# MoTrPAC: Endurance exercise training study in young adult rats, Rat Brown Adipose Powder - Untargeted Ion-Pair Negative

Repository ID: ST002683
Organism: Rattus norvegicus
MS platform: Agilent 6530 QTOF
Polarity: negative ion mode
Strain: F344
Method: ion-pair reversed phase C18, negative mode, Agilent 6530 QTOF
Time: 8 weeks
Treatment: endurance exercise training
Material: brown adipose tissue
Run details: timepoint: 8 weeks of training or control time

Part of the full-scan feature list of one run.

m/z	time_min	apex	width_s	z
599.368	16.43	4.2e4	8	1
307.265	16.45	2.8e5	6	1
470.262	16.45	2.7e4	8	1
392.242	16.45	1.9e4	6	1
389.268	16.45	1.7e4	6	1
596.393	16.45	1.7e4	8	1
389.308	16.45	1.2e4	20	1
741.809	16.50	1.4e4	54	1
861.502	16.50	1.3e4	5	1
656.832	16.51	1.5e4	55	1
571.854	16.51	1.4e4	56	1
269.249	16.53	1.1e5	6	1
915.599	16.55	2.5e4	6	1
978.594	16.56	5.0e4	5	1
851.541	16.61	1.3e4	15	1
571.373	16.61	1.3e4	7	1
486.876	16.63	1.3e4	57	-
295.264	16.65	4.3e4	6	1
826.787	16.68	1.2e4	37	-
417.323	16.74	1.8e4	6	1
59.015	16.74	1.4e4	22	-
333.281	16.81	1.5e4	11	1
614.356	16.83	2.4e5	7	1
551.360	16.83	1.6e5	7	1
636.337	16.83	4.5e4	7	1
721.315	16.83	2.6e4	6	1
806.292	16.83	2.3e4	7	1
891.270	16.83	1.5e4	7	1
283.265	16.84	8.4e4	6	1
759.566	16.86	1.4e4	30	-
124.983	16.89	9.7e4	186	1
640.370	16.93	5.7e4	6	1
577.374	16.93	3.9e4	6	1
849.534	16.93	2.1e4	37	-
613.383	16.93	1.9e4	8	-
730.621	16.96	7.7e4	22	-
764.556	16.96	6.3e4	38	1
667.625	16.96	3.6e4	23	1
762.544	16.96	3.3e4	30	1
727.645	16.96	2.2e4	23	1
804.639	16.96	1.2e4	26	-
761.581	16.98	2.8e4	36	1
283.265	17.06	3.4e6	7	1
567.536	17.06	2.6e5	7	1
365.268	17.06	1.2e5	7	1
368.242	17.06	1.2e5	8	1
589.518	17.06	1.1e5	7	1
951.897	17.06	3.7e4	9	1
671.521	17.06	2.0e4	6	1
450.245	17.06	1.7e4	8	1
447.271	17.06	1.3e4	8	1
810.600	17.11	1.8e4	22	-
883.620	17.11	1.6e4	14	1
923.505	17.28	2.3e4	6	1
621.400	17.29	1.7e4	6	1
463.289	17.29	1.6e4	7	1
606.380	17.29	1.4e4	6	1
684.396	17.31	2.6e4	6	1
297.280	17.41	6.2e4	6	1
